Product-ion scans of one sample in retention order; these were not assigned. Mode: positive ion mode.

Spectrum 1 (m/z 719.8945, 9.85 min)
{"mass": [563.2791,497.4049,447.9024,446.8879,420.8534,380.9529,378.9117,362.9249,310.9247,308.9013,294.9276,243.9439,242.9239,241.9369,228.9656,226.9491,200.9483,158.9616],
 "int": [13,13,18,19,13,12,22,16,19,11,11,24,17,10,11,100,17,39]}

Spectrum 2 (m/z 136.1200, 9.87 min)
{"mass": [134.0970,122.0928,121.0882,120.0811,107.0708,106.0654,105.0573,94.0622,91.0548],
 "int": [25,17,100,64,7,23,5,6,6]}

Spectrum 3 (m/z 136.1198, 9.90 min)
{"mass": [134.0973,133.8726,133.0679,122.0917,121.0884,120.0809,119.0714,118.0664,117.0573,108.0795,106.0644,105.0549,104.0501,93.0679,91.0563,48.0048],
 "int": [19,4,6,24,100,46,11,5,5,6,22,6,5,7,4,5]}

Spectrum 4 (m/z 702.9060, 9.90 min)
{"mass": [685.7667,626.8629,598.8555,469.6521,434.8909,430.9187,364.2803,363.9384,363.2592,362.9286,338.1615,295.1504,286.9543,266.1504,227.9563,226.9527,163.1037,129.9912],
 "int": [7,6,9,7,7,11,7,7,8,34,7,7,8,9,7,100,6,8]}

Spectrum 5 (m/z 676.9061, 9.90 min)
{"mass": [541.8802,447.3227,412.8674,405.0555,404.9212,379.9132,338.9342,336.9296,270.9874,269.8678,268.9437,266.9692,226.9521,202.9776,200.9520,197.9759,177.0169,158.9631],
 "int": [17,16,16,17,33,20,15,65,22,17,17,16,32,15,100,27,16,26]}

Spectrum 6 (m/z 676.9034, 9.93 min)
{"mass": [674.4219,672.7690,457.3907,448.8165,433.1822,410.8573,406.8492,404.9237,404.8997,336.9278,268.9391,265.9599,243.9406,231.1993,217.0047,200.9510,158.9609,124.0446],
 "int": [11,12,12,12,11,13,13,35,12,50,11,10,11,11,15,100,11,16]}

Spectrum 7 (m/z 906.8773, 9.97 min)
{"mass": [634.8740,567.8957,566.8917,500.8946,498.8980,439.1354,431.9046,430.9149,404.9099,364.9478,362.9258,353.1934,323.1143,270.9763,235.1354,226.9499,158.9657,158.0193],
 "int": [20,15,35,18,66,16,15,100,16,18,99,18,16,15,16,92,19,16]}

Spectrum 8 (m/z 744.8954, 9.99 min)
{"mass": [686.2858,657.6346,608.2802,584.7748,576.5550,472.9203,430.9151,405.9159,404.9135,381.2928,337.9482,336.9273,320.8717,294.9375,265.9685,226.9505,200.9539,135.0029],
 "int": [18,22,21,18,24,30,18,21,57,20,19,45,19,21,52,100,76,25]}

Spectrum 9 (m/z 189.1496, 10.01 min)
{"mass": [187.1211,174.1346,173.1066,162.1342,161.1095,160.1132,159.0924,150.1229,149.1190,148.0767,145.0961,144.0815,135.0990,134.0976,119.9743,118.9679,108.9003,106.0490],
 "int": [13,14,31,13,14,14,14,33,79,16,13,16,14,100,15,49,21,16]}

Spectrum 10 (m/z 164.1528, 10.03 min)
{"mass": [150.8721,150.1216,149.1187,148.1116,147.0997,136.1070,135.1042,134.0967,131.0595,121.0860,120.0788,118.0702,117.0678,108.0731,107.0843,106.0647,96.0821,94.0640],
 "int": [6,8,43,32,11,15,93,100,8,16,18,6,9,8,7,6,8,8]}

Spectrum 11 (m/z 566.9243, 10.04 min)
{"mass": [565.3325,565.2289,524.3264,508.3542,407.2366,391.2685,355.8582,315.9041,294.9336,245.1087,228.9484,227.9632,226.9516,218.9244,173.1325,158.9627,115.0767,90.9769],
 "int": [5,5,6,4,6,5,6,6,6,6,5,12,100,6,5,33,5,12]}

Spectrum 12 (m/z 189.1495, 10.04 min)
{"mass": [175.1218,174.1224,173.1070,160.1127,159.1002,150.1275,149.1185,145.0791,144.0788,135.0988,134.0952,108.9014],
 "int": [23,15,11,14,15,10,53,14,11,14,100,14]}

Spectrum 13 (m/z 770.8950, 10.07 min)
{"mass": [711.5694,461.3448,450.8557,432.8513,430.9098,422.8810,412.8569,392.1600,363.9246,362.9245,294.9377,228.9506,227.9470,226.9510,158.9644,139.0725,116.0798,107.9692],
 "int": [10,10,10,9,39,14,10,9,17,44,45,16,18,100,26,9,13,11]}

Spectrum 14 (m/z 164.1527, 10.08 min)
{"mass": [162.1270,150.1257,150.0916,149.1191,148.1123,135.1041,134.0970,133.0705,121.0841,120.0817,119.0760,119.0586,116.0592,107.0765,106.0616,96.0826,94.0625,91.0546],
 "int": [7,10,10,28,27,100,93,6,8,24,6,7,6,7,22,9,9,7]}

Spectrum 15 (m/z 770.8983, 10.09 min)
{"mass": [567.8410,566.8886,565.3923,498.9091,496.8498,451.2692,433.8573,431.8657,430.9149,362.9290,295.9482,294.9404,277.1786,265.9691,226.9530,200.9514,198.9773,133.0865],
 "int": [10,9,10,12,10,10,10,11,32,80,9,14,10,12,100,13,10,12]}

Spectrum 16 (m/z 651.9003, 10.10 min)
{"mass": [583.4888,480.8771,432.9996,379.9204,377.0514,362.9301,342.2111,322.2082,311.9385,270.9779,244.9790,243.9431,226.9507,226.8463,200.9559,174.9428,120.9926,106.9551],
 "int": [15,19,16,17,19,25,15,15,17,23,15,24,100,15,16,17,18,16]}

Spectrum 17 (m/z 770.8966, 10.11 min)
{"mass": [584.9031,498.9020,437.8784,431.3944,430.9168,429.3589,413.2713,405.3329,363.9435,362.9292,304.1563,294.9405,249.1834,226.9508,216.9188,203.1369,184.0795,158.9643],
 "int": [11,9,10,15,58,15,19,11,10,76,10,18,12,100,10,11,15,22]}

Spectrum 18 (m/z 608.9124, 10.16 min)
{"mass": [606.3948,605.9092,472.9047,404.9081,339.0490,337.9191,336.9261,306.8910,279.1875,270.9772,269.9378,268.9374,266.9687,265.9558,226.9516,201.9577,200.9511,191.0275],
 "int": [18,14,20,30,17,24,96,15,15,19,19,14,15,43,65,28,100,19]}

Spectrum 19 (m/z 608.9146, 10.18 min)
{"mass": [577.3290,569.8744,546.8233,543.4498,471.2605,435.3276,404.9219,337.1290,336.9291,294.9450,270.9730,268.9465,265.9633,227.9507,226.9501,202.9740,200.9534,167.0665],
 "int": [9,11,11,9,10,11,11,10,33,21,16,11,10,11,36,12,100,9]}

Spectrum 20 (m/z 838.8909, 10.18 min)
{"mass": [836.6302,702.8676,566.8837,498.9073,469.3183,431.9197,430.9142,423.8810,393.2927,389.2458,362.9248,333.9356,294.9386,281.1005,243.9506,226.9509,158.9864,158.9689],
 "int": [22,21,15,34,15,30,91,14,21,14,100,19,20,17,16,61,15,26]}

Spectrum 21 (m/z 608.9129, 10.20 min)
{"mass": [606.8958,472.9071,405.9192,405.8270,404.9136,388.8411,337.9312,336.9285,336.0150,270.9781,268.9584,265.9575,251.0858,242.9225,230.9214,226.9478,202.9511,200.9512],
 "int": [19,27,26,18,59,28,17,100,18,28,19,18,17,19,21,44,22,83]}

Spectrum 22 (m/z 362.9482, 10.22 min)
{"mass": [361.2114,307.1597,272.0445,271.0901,242.0543,230.0629,226.9490,225.0314,188.2077,188.1640,187.1880,184.2021,158.9625,134.1021,121.0878,90.9760],
 "int": [15,19,18,19,23,19,45,21,13,8,8,11,100,18,19,12]}

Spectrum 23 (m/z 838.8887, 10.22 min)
{"mass": [836.8580,771.8932,634.8707,566.8872,563.0377,498.8985,431.9404,431.0045,430.9134,363.9255,362.9247,294.9327,265.9649,243.0307,226.9807,226.9524,158.9634,107.9671],
 "int": [11,15,12,14,12,42,12,11,70,17,51,15,10,11,17,100,20,11]}

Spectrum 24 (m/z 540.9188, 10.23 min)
{"mass": [477.3139,379.8278,339.0822,336.9282,318.1812,310.9348,305.1818,303.1478,267.9633,265.9633,249.1560,226.9500,208.9483,200.9529,197.9718,158.9634,135.0014,123.0381],
 "int": [9,8,10,12,8,8,8,9,12,9,10,19,11,100,13,14,11,10]}

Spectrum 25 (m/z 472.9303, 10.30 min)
{"mass": [471.3771,471.3383,471.2561,470.3321,408.1641,395.1973,362.2344,336.9368,268.9619,262.1192,226.9618,226.9408,207.1004,200.9525,158.9613,132.9847,129.9878,120.1374],
 "int": [23,24,15,13,12,14,11,14,14,12,12,13,14,100,12,15,13,13]}

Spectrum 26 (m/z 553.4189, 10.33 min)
{"mass": [551.8121,551.6378,551.3517,550.6337,371.2287,314.1854,313.2231,313.1807,312.1687,272.2390,263.2008,230.9216,226.9478,216.9223,213.0191,200.9546,182.0749,158.9635],
 "int": [14,20,12,32,12,21,14,100,13,15,20,17,54,17,14,31,19,14]}

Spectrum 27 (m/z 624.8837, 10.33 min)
{"mass": [622.4485,543.8721,476.8676,434.8932,377.3313,372.1880,353.8987,311.2867,294.9407,286.8791,282.0891,276.9318,272.1438,268.9424,226.9535,218.9250,216.9235,158.9667],
 "int": [19,22,17,18,17,17,17,18,31,16,16,16,23,20,100,29,34,18]}

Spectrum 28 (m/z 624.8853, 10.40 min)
{"mass": [623.3706,540.9018,490.8723,473.8395,470.8464,373.0605,352.8994,340.3858,336.9253,311.2857,294.9362,226.9549,218.9211,216.9222,200.9517,182.0859,158.9635,102.0920],
 "int": [15,17,17,15,15,14,24,17,13,15,16,100,17,77,26,13,21,17]}

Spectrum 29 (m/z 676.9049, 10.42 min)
{"mass": [650.8591,641.9538,570.8585,549.1063,473.9301,472.9028,430.9228,430.8943,404.9158,401.9411,363.9352,336.9794,336.9272,270.9817,265.9742,226.9491,200.9525,158.9649],
 "int": [31,20,18,18,21,61,21,19,100,20,19,26,81,28,20,38,26,36]}

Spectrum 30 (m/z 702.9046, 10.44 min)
{"mass": [657.5822,596.7769,559.4810,548.1843,541.8794,430.9099,384.9279,373.2377,366.1700,362.9293,318.9323,294.9367,227.9563,226.9514,204.1472,197.9812,158.9646,113.0872],
 "int": [5,5,4,5,5,12,5,5,6,17,6,30,9,100,5,5,12,5]}

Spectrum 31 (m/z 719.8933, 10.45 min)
{"mass": [639.3758,531.8931,447.9024,379.9053,362.9200,310.9349,268.9365,254.1487,248.0935,248.0026,243.9433,242.9380,229.1142,226.9539,219.1278,200.9456,174.9547,158.9626],
 "int": [16,15,15,16,16,24,14,15,15,20,23,34,18,100,15,19,15,51]}

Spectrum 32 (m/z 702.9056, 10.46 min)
{"mass": [641.5311,456.3293,430.9118,363.9303,362.9252,315.2041,294.9380,227.9677,226.9523,158.9599,139.0730,90.9777],
 "int": [4,4,11,11,15,5,21,4,100,6,4,5]}

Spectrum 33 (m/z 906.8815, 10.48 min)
{"mass": [800.8400,785.8732,770.8576,702.8964,648.7670,585.5046,567.9075,566.8889,498.9007,495.8346,430.9167,363.0142,362.9306,295.9422,265.9571,227.9505,226.9509,158.9611],
 "int": [11,11,13,11,13,14,12,31,48,12,100,15,80,14,11,14,94,12]}

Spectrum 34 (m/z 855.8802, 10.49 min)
{"mass": [651.7205,582.8838,569.3802,515.8867,514.8790,467.1380,448.9120,447.9035,445.8701,430.9075,362.9247,354.8887,307.1459,269.9609,243.9418,227.9595,226.9515,158.9604],
 "int": [17,24,34,18,17,21,17,25,19,23,21,16,18,18,34,19,100,24]}

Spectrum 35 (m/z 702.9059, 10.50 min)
{"mass": [687.8276,631.3513,569.3953,496.8499,496.1758,442.8621,432.9006,431.9198,430.9128,430.8492,364.9410,363.9150,362.9263,294.9366,228.9489,226.9503,159.9625,158.9644],
 "int": [6,5,6,6,6,5,7,6,16,6,6,6,22,17,8,100,6,9]}

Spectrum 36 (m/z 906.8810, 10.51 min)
{"mass": [896.8147,779.8260,760.1884,701.9344,693.8693,568.8993,566.8840,498.9014,430.9130,362.9254,294.9394,268.9384,265.9571,227.9450,226.9516,200.9528,135.0024,90.9912],
 "int": [13,13,12,16,14,13,26,56,79,92,29,13,13,12,100,12,20,12]}

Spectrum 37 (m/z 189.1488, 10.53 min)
{"mass": [175.0804,174.1252,174.0890,173.1005,172.1095,161.1086,159.0966,150.1245,149.1186,148.1123,147.0871,146.0847,135.1006,134.0956,132.0795,131.0614,118.9685,108.9081],
 "int": [11,9,8,12,11,12,14,10,57,17,10,12,8,100,11,8,12,7]}

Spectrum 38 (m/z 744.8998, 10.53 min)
{"mass": [706.5033,488.8754,430.9033,404.9137,381.1287,363.9243,336.9227,310.0584,294.9319,286.1442,279.1547,270.9774,265.9606,233.1889,226.9541,200.9550,132.9845,106.9480],
 "int": [18,19,35,49,17,19,100,21,18,21,17,48,39,18,39,34,17,19]}

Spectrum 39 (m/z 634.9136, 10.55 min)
{"mass": [434.8872,430.9286,413.3428,362.9241,294.9351,268.9585,228.9548,227.9525,226.9502,158.9638],
 "int": [5,5,4,16,7,4,7,5,100,12]}

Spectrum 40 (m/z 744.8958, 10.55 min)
{"mass": [729.5250,662.6295,657.4858,472.9097,409.1656,404.9181,362.9225,336.9262,294.9405,267.1208,265.9583,227.9432,226.9495,200.9516,158.9587,150.1247,135.0004,134.0148],
 "int": [17,18,15,15,18,45,15,100,16,19,30,16,35,71,28,16,56,15]}

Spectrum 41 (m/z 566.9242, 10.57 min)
{"mass": [564.3792,532.3275,434.9011,430.9176,429.2502,336.9253,329.3553,298.9141,294.9365,226.9522,215.0198,158.9636,140.9646,90.9771],
 "int": [4,4,4,5,5,5,4,7,15,100,4,45,5,7]}

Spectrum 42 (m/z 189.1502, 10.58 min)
{"mass": [174.1187,173.1071,172.1077,160.1109,150.1232,149.1196,136.1107,135.1038,134.0952,132.0686,120.9659,117.0709,116.9482,107.0700],
 "int": [11,24,25,13,13,100,16,13,65,11,8,8,9,11]}

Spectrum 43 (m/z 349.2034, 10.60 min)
{"mass": [277.1578,195.0075,115.1110],
 "int": [28,66,100]}

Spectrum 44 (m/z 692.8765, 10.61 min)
{"mass": [593.8636,434.9098,412.8629,404.9207,362.9275,353.9015,352.8991,336.9329,294.9456,284.9718,270.9836,237.1453,226.9498,218.9218,216.9189,200.9534,169.1933,158.9629],
 "int": [15,14,16,16,19,15,24,26,15,16,16,17,100,22,34,19,15,20]}

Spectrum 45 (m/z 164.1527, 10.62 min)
{"mass": [149.1190,148.1124,146.1018,138.1660,136.1062,135.1036,134.1184,134.0965,121.0854,120.0789,106.0692,91.0568],
 "int": [35,17,4,5,14,100,4,62,7,18,4,6]}

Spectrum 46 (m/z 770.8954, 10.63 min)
{"mass": [729.5525,634.8584,589.8677,569.3852,556.8890,502.8893,476.9502,430.9173,420.8952,377.2231,362.9272,357.1653,294.9370,227.9541,226.9510,225.0470,221.1145,158.9640],
 "int": [6,6,9,8,6,11,6,67,10,6,77,8,29,6,100,9,6,12]}

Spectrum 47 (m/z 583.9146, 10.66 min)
{"mass": [582.3506,580.5990,535.3558,379.9914,337.1579,336.9131,330.2396,281.1369,260.9538,245.0021,244.9772,243.9451,227.9551,226.9529,200.9503,192.9224,158.9608,135.0026],
 "int": [18,18,16,15,20,15,15,15,23,16,16,34,18,100,15,17,31,17]}

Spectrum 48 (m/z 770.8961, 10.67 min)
{"mass": [573.7450,466.2678,430.9134,428.9452,413.2571,364.9442,363.9321,363.2437,362.9298,294.9428,294.2208,280.9812,254.9426,227.9628,226.9510,200.9523,158.9661,150.1325],
 "int": [9,7,50,8,10,8,10,7,64,28,9,12,8,11,100,10,8,8]}

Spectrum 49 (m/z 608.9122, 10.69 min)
{"mass": [430.9132,337.9268,336.9689,324.0492,268.9447,268.8483,266.0557,265.9721,226.9528,221.1533,219.0894,216.9191,201.9691,200.9518,182.0833,158.9615,135.0054,130.9890],
 "int": [7,7,10,7,8,6,10,6,19,8,8,9,8,100,10,19,9,7]}

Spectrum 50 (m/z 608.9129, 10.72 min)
{"mass": [606.8950,471.2031,434.3222,336.9251,320.8664,310.0722,276.9974,226.9506,213.0070,201.9540,200.9521,200.9230,159.9687,158.9684,135.0029,134.8568,129.9836,90.9760],
 "int": [15,10,10,14,11,10,11,42,10,30,100,11,12,11,12,12,10,11]}

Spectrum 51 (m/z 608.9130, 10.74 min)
{"mass": [607.3868,607.3179,606.4406,514.8805,447.9021,441.1561,425.9773,406.8223,404.9155,336.9272,333.9610,270.9780,269.9551,250.1441,227.9553,226.9542,223.9467,200.9535],
 "int": [13,13,15,13,13,13,13,14,37,100,16,14,15,12,13,27,14,72]}

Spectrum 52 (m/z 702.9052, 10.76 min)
{"mass": [673.3937,641.6035,633.4579,519.5311,498.9036,449.3006,432.8955,430.9219,373.2040,364.9252,363.9288,362.9313,294.9442,243.0074,228.9534,227.9577,226.9511,158.9650],
 "int": [5,5,6,7,6,6,6,13,6,8,12,12,18,5,6,20,100,13]}

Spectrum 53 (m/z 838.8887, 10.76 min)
{"mass": [778.7927,566.8950,502.2313,498.9003,437.8793,432.9245,430.9187,404.9117,381.3021,377.2209,362.9303,294.9375,294.0063,293.0993,226.9523,175.0947,158.9655,145.9678],
 "int": [9,13,10,29,9,9,100,9,9,8,82,18,8,11,62,9,9,9]}

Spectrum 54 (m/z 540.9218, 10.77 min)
{"mass": [539.3541,538.5640,324.8208,294.9455,282.2842,266.9694,253.1128,248.1411,241.0818,230.9197,226.9520,200.9521,197.9845,164.0787,158.9632,135.0029,132.9853,129.9890],
 "int": [10,11,9,9,8,11,13,9,9,9,17,100,8,8,19,20,8,11]}

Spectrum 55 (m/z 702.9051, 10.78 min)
{"mass": [611.5054,569.4149,567.1282,515.4373,431.9231,430.9187,430.9085,396.8934,363.9341,362.9290,360.8918,294.9380,291.9039,228.9569,227.9483,226.9516,167.0643,158.9620],
 "int": [4,4,4,4,4,8,13,5,5,23,5,17,5,4,17,100,5,31]}

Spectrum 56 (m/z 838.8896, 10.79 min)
{"mass": [770.8434,702.4335,687.5857,634.8653,566.8922,557.3223,498.9008,430.9160,362.9279,298.9229,294.9375,261.1895,227.9630,226.9515,226.7405,174.9375,158.9633,129.9887],
 "int": [9,8,11,8,20,8,19,100,59,8,15,8,8,67,8,10,21,8]}

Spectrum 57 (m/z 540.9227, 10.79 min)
{"mass": [502.4754,498.3840,455.4075,393.0371,385.1778,304.1863,302.1695,270.9146,268.1146,252.1190,242.9543,227.9498,226.9496,221.9680,200.9529,159.0822,158.9638,135.0116],
 "int": [12,14,11,10,9,13,9,10,9,12,9,11,22,11,100,9,19,9]}

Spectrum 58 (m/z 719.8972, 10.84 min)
{"mass": [599.8669,538.8295,514.8940,472.9293,446.8464,380.9462,378.9237,311.9279,310.9416,294.9468,265.9671,243.9427,242.9248,242.0138,235.1343,226.9531,158.9613,129.9901],
 "int": [28,18,22,18,17,23,21,30,20,22,17,28,37,19,20,100,31,19]}

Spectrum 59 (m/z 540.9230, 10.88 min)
{"mass": [539.4128,521.5459,407.1444,334.8643,268.9364,243.9480,226.9510,219.1336,201.9606,201.0679,200.9524,197.9801,183.9762,174.9521,158.9669,135.0028,129.9910,90.9935],
 "int": [11,10,10,9,12,12,10,10,15,10,100,10,10,10,21,32,13,10]}

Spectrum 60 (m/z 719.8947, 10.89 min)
{"mass": [674.7975,583.7366,466.8630,449.9494,446.9018,404.9224,382.9117,382.3122,378.9459,362.9134,325.9401,311.9221,310.9271,244.9822,243.9374,226.9520,200.9557,158.9636],
 "int": [14,13,24,14,20,33,16,13,14,14,13,22,13,19,41,100,13,16]}

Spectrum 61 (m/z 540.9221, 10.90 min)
{"mass": [539.3432,498.3037,472.1646,422.8579,338.9554,336.9306,309.1210,291.8867,284.1187,270.9767,268.9443,265.9496,226.9520,201.9520,200.9522,156.0916,135.0025,129.9841],
 "int": [15,14,11,14,14,17,12,16,11,12,11,13,37,19,100,12,27,14]}

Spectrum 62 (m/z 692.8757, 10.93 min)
{"mass": [691.3735,545.0335,434.8903,430.9211,404.9275,394.3239,353.9310,353.0216,352.8952,336.9321,321.2570,262.1098,226.9515,217.9410,216.9271,200.9496,179.0718,158.9642],
 "int": [14,15,13,23,21,15,20,12,32,19,13,13,100,12,66,21,16,25]}

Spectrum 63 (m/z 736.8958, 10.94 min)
{"mass": [734.8036,570.8445,498.9344,464.8756,430.9184,401.1466,362.9222,329.2428,294.9385,226.9514,218.9272,206.9373,200.9515,197.9782,174.9492,158.9690,132.9849,129.9908],
 "int": [19,17,17,18,25,23,34,16,28,100,18,16,25,16,18,24,16,17]}

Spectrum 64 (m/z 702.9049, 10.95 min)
{"mass": [507.9481,497.3556,430.9186,363.9550,362.9257,361.2719,294.9374,270.9722,227.9488,226.9509,158.9641],
 "int": [4,5,9,4,26,4,24,6,4,100,8]}

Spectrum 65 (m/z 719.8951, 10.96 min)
{"mass": [650.5117,624.8323,531.8885,498.9058,472.8946,451.9038,446.9075,419.3030,379.9185,378.9079,311.9392,294.9296,277.1861,242.9274,227.9482,226.9506,200.9512,158.9629],
 "int": [16,16,16,18,22,16,31,19,19,29,16,25,18,23,16,100,23,25]}

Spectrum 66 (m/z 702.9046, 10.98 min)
{"mass": [430.9144,414.2845,364.9313,362.9236,337.9172,294.9384,227.9568,226.9499,158.9643],
 "int": [15,4,7,23,4,9,9,100,17]}

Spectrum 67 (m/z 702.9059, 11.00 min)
{"mass": [700.8018,585.8807,478.8723,430.9146,395.1729,362.9727,362.9264,298.8941,295.9424,294.9395,291.9231,227.9556,226.9500,158.9633,135.0534,107.9651,90.9817],
 "int": [5,4,5,21,5,5,27,6,5,21,5,14,100,19,5,5,5]}

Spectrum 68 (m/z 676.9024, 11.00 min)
{"mass": [540.8872,472.9032,430.9126,406.9443,405.9189,404.9147,402.9651,401.9431,349.2243,337.9254,336.9287,294.9299,270.9863,269.1377,268.9354,226.9525,200.9510,158.9606],
 "int": [19,72,32,18,33,32,20,18,18,19,100,35,18,17,22,63,30,17]}

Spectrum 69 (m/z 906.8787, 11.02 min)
{"mass": [842.5674,778.8647,702.8422,566.8859,521.3433,499.9093,498.9016,487.9029,432.9130,431.9256,430.9148,362.9275,294.9392,268.9318,226.9489,174.9459,158.9627,145.9619],
 "int": [12,13,19,30,11,35,33,12,21,23,100,93,16,12,54,14,23,11]}

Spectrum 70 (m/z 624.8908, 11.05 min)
{"mass": [623.3484,571.3314,540.4499,387.8554,354.8956,352.8961,336.9179,313.1808,295.1548,294.9395,285.9314,284.9075,226.9503,218.9218,216.9221,200.9542,158.9642,129.9901],
 "int": [24,18,14,16,14,21,17,14,16,16,20,22,100,38,41,45,28,16]}

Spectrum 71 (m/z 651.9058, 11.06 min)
{"mass": [498.9007,430.9808,404.9158,388.2315,367.1737,336.9193,325.0260,294.9360,244.9671,243.9521,243.9402,242.9276,226.9524,197.9715,175.9527,174.9378,158.9634,107.9690],
 "int": [16,16,18,21,17,23,17,16,18,23,23,30,100,18,24,16,41,18]}

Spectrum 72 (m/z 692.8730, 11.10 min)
{"mass": [689.4417,581.8695,472.8810,420.8924,404.9222,366.9141,355.0715,336.9271,298.9163,294.9379,270.9777,265.9593,243.9411,226.9499,218.9158,216.9196,196.0990,158.9396],
 "int": [15,16,17,33,20,17,19,20,16,17,22,33,16,100,30,17,21,16]}

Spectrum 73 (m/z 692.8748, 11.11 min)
{"mass": [489.9016,430.9184,429.8490,427.9284,422.8784,420.8878,416.8889,406.9205,354.8924,353.9096,352.8998,265.1061,251.1598,243.9454,226.9492,200.9554,175.9542,158.9631],
 "int": [19,19,13,13,13,30,12,12,14,12,15,14,11,13,100,12,14,11]}

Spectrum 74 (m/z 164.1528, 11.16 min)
{"mass": [162.1211,150.1494,149.1197,148.1094,137.1154,136.1058,135.1034,134.0963,133.0745,132.0769,131.0732,122.0934,121.0861,120.0817,119.0928,108.0813,107.0884,94.0671],
 "int": [5,5,30,22,5,17,100,57,6,10,6,5,5,35,5,5,6,5]}

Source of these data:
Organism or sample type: Acropora yongei
MS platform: maXis
Extract: 70% methanol
Material: coral tissue extract
Method: C18 UPLC, positive ESI, maXis Q-TOF
Dataset: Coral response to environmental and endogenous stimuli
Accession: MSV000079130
